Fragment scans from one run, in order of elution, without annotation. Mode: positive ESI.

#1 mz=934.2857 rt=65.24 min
429.290	13
578.683	33
588.592	33
589.724	12
605.599	25
606.582	32
614.653	15
631.621	27
632.621	68
633.548	26
634.538	9
635.426	9
650.578	19
651.515	22
653.154	16
674.565	29
751.578	14
775.783	9
852.771	12
870.924	75
871.737	26
873.903	25
875.781	13
888.873	28
898.925	13
904.486	15
915.868	100
916.943	91

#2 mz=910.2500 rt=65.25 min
149.044	100
150.043	19
151.040	23
167.055	18
221.083	59
222.084	26
223.079	28
225.042	54
226.042	20
227.037	24
239.094	33
281.050	25
283.047	25
285.008	45
286.008	18
287.005	30
299.060	36
300.061	26
301.057	37
341.015	28
342.017	21
343.014	33
355.068	24
357.066	32
359.027	40
360.027	31
361.024	57
362.024	20

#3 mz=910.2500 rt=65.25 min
267.026	7
268.094	4
268.997	6
281.035	9
282.040	4
283.040	10
341.038	14
342.004	11
343.038	23
344.013	8
345.135	5
355.127	25
356.103	22
357.086	45
358.083	18
359.081	10
429.095	31
430.126	44
431.132	100
432.114	44
433.109	35
505.147	6
506.218	4
507.180	4
649.673	4
891.793	5
892.842	7
893.445	8

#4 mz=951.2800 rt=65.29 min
459.132	46
524.280	46
543.597	62
550.358	46
591.692	81
597.696	75
600.490	64
601.525	44
603.701	50
610.220	60
623.383	46
627.770	74
633.504	56
667.637	48
668.728	99
669.493	70
696.512	53
723.044	45
739.630	48
757.668	44
853.923	90
892.725	49
893.939	54
894.922	59
919.011	80
919.917	61
932.866	48
933.884	100

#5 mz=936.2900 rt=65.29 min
303.965	13
305.993	15
335.366	11
579.655	16
605.524	15
634.447	14
635.512	12
653.525	34
654.494	20
675.466	12
677.712	12
682.418	12
683.419	31
684.640	26
697.471	11
735.745	14
742.246	12
745.812	13
774.553	13
840.906	13
872.766	37
873.541	12
876.678	63
877.687	23
899.567	14
900.646	16
917.939	100
918.705	87

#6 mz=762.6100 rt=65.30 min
184.038	100
185.055	3
435.368	3
463.423	70
465.450	77
489.527	5
491.464	31
493.577	3
517.457	4
519.470	3
545.502	5
547.497	6
573.520	26
575.559	14
577.593	9
601.573	96
602.320	4
607.499	2
621.590	4
629.597	7
663.470	17
727.705	11
744.994	6
745.705	70
746.444	4

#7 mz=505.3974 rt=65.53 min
183.172	9
221.190	11
223.176	12
253.181	9
281.159	100
282.138	62
283.047	98
284.127	11
323.292	11
341.090	10
343.112	13
415.226	14
416.226	13
417.152	58
429.430	11
431.414	10
435.489	9
445.087	22
447.370	22
459.516	14
460.446	50
461.344	13
469.534	16
473.468	8
486.357	22
488.496	29
489.306	16
496.972	18

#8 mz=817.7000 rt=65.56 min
184.013	100
185.019	21
185.993	7
798.876	9
799.845	22

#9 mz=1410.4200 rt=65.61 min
429.255	14
496.411	30
678.362	21
715.935	19
768.428	29
809.610	19
823.996	23
838.907	50
883.984	14
942.782	67
947.295	28
1092.808	59
1107.979	86
1208.151	29
1210.163	62
1235.502	22
1336.375	76
1351.149	24
1366.524	32
1392.197	100

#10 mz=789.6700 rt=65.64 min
184.001	100
184.970	15
185.994	2
489.369	8
490.482	13
491.437	12
492.424	23
493.532	5
494.448	6
517.480	3
518.517	4
520.466	2
544.513	2
548.535	2
572.488	3
574.659	4
599.540	9
600.524	21
601.627	5
602.598	14
603.576	3
604.553	19
648.686	15
754.726	8
770.760	4
771.724	16
772.720	66
773.802	2

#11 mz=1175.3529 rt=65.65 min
149.045	3
163.059	6
221.083	2
223.063	8
225.043	3
237.078	100
238.078	21
239.075	13
311.095	5

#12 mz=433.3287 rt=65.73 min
99.098	15
127.086	61
141.114	71
148.987	23
209.007	4
210.971	4
275.181	95
289.099	100
293.151	31
293.768	2
307.214	28
318.985	5
320.922	43
321.991	3
322.937	36
323.936	3
343.174	2
345.101	5
370.313	3
387.340	2
388.325	3
397.445	3
414.445	4
415.448	17
416.324	6

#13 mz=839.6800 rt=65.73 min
146.981	30
184.072	15
615.623	3
616.627	2
633.638	2
634.642	2
654.612	17
655.616	100
656.620	89
778.603	2
779.607	31
780.612	36

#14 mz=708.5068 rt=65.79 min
184.072	22
185.076	6
186.077	2
439.202	6
495.264	76
551.326	100
607.389	54
663.451	11

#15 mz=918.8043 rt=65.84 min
575.576	45
577.619	12
578.602	6
590.632	14
591.522	54
593.596	11
601.628	12
602.866	5
603.654	11
616.580	12
617.632	51
618.624	8
619.550	32
637.491	10
661.603	7
662.651	7
733.646	6
756.592	36
782.779	5
831.685	7
855.915	33
859.017	9
859.768	8
872.064	6
872.815	13
873.879	100
900.726	44
901.826	10

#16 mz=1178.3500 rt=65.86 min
906.453	4
907.346	4
1128.419	16
1129.399	100
1130.459	2
1160.077	6
1161.118	8

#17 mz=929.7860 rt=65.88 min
309.192	7
521.530	6
571.485	7
601.513	6
603.653	12
630.524	24
631.519	34
632.428	6
645.583	13
647.587	8
663.348	6
673.753	9
675.461	6
783.548	7
810.718	9
823.812	6
841.724	11
867.947	15
869.744	38
870.643	19
871.835	19
884.133	8
884.970	6
893.846	22
894.791	6
897.801	17
911.781	100
912.707	22

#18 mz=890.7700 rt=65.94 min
549.593	4
551.620	3
563.636	2
571.537	4
575.586	62
576.504	3
577.596	15
589.602	18
590.553	3
591.586	94
592.677	3
593.577	30
595.543	12
597.579	9
603.601	19
616.685	3
617.601	100
618.574	4
619.588	50
705.654	4
707.632	3
827.853	4
831.683	22
845.131	3
845.823	16
855.824	7
873.119	8
873.837	44

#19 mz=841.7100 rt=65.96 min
184.020	55
544.562	3
597.559	3
598.663	3
599.562	2
600.590	3
655.677	5
656.640	47
657.624	4
678.787	5
700.733	2
756.638	9
780.775	14
781.705	100
782.707	27
783.782	3
794.715	4
822.935	5
823.823	32
824.772	17

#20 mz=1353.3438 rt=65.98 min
545.234	40
615.042	57
819.699	31
1065.201	100
1066.221	27
1108.118	16
1266.388	85
1273.306	69
1274.052	53
1281.562	41
1294.440	55
1336.312	98

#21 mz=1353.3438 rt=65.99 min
281.124	20
341.054	39
342.081	12
355.054	92
356.302	19
371.204	39
372.257	12
429.208	100
430.123	15
439.331	16
445.243	54
446.149	19
504.113	36
519.235	27
539.420	13
568.673	12
707.435	10
726.123	16
740.659	36
822.696	11
912.766	10
1070.871	12
1140.055	13
1265.267	28
1293.061	17
1321.151	16
1335.290	51
1336.272	32

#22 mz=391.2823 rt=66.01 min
113.091	28
148.979	91
166.968	19
233.175	2
260.972	20
279.129	100
373.278	9

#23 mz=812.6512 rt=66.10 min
184.016	12
197.048	4
208.005	5
390.391	3
392.350	2
474.493	3
545.580	2
605.691	3
627.605	100
628.568	4
671.698	5
714.743	3
725.580	3
752.677	7
753.652	25
777.800	3
794.127	4
794.806	5
795.708	29

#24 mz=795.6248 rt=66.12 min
197.072	100
237.118	8
449.509	5
475.424	6
535.463	6
543.538	10
577.574	6
585.595	15
597.619	7
599.639	26
603.530	8
611.636	13
645.617	12
654.687	10
657.680	5
659.654	5
671.600	11
685.709	10
699.647	11
713.640	21
725.709	6
736.707	6
739.738	8
763.684	45
764.685	18
765.711	5
776.969	5
777.712	48

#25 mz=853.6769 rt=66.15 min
184.026	16
185.119	2
580.680	2
597.674	6
670.684	5
711.824	6
712.740	100
794.083	4
794.703	81
795.625	7
809.231	2
810.782	22
835.271	4
835.983	7
836.802	6

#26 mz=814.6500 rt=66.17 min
184.035	100
185.048	10
517.541	4
519.458	3
521.610	4
535.405	2
543.553	2
547.627	2
569.638	2
573.616	5
575.676	9
599.641	3
629.614	12
673.688	4
754.693	5
755.640	3
756.705	3
795.777	11
796.778	21
797.757	18

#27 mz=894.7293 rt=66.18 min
184.073	35
319.305	21
321.285	23
549.617	39
551.611	45
575.670	40
577.588	100
579.665	20
591.555	23
592.578	64
593.611	62
611.611	26
612.537	24
613.592	69
614.514	26
637.481	30
638.485	24
639.554	66
641.579	20
709.677	50
753.805	28
809.926	24
831.789	35
835.807	23
836.673	51
848.843	20
876.836	64
877.772	29

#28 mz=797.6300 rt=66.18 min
95.085	3
109.101	3
121.101	2
123.116	2
124.999	1
135.116	2
149.131	2
161.132	1
163.147	1
184.072	57
189.163	1
196.073	2
197.080	63
198.083	23
199.084	3
237.110	1
264.267	5
614.621	3
766.612	3
797.631	100

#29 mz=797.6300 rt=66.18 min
184.033	23
197.051	100
198.053	34
199.104	8
237.195	7
544.597	8
586.601	9
587.692	7
599.581	10
600.599	18
601.577	14
612.637	12
613.617	7
614.711	15
618.516	7
646.546	9
647.553	7
656.716	29
714.721	11
715.697	15
737.664	16
738.695	55
754.644	10
764.684	22
765.674	39
766.711	12
778.715	9
779.731	24

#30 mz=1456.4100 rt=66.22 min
579.430	64
606.551	32
608.564	56
625.538	34
758.800	42
853.764	100
871.770	52
878.522	40
964.104	46
1038.750	27
1054.183	18
1199.934	55
1226.025	47
1256.001	39
1262.759	69
1280.952	55
1354.533	37
1382.788	21
1425.801	18
1438.519	78

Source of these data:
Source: Mus musculus
Acquired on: LTQ Orbitrap Velos
Preparation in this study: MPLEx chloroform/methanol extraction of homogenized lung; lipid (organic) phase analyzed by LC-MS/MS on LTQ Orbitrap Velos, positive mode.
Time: 4 days
Material: lung
Method: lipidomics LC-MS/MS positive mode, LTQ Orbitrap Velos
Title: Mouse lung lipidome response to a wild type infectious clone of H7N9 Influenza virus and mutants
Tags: omics, lipidomics, H7N9
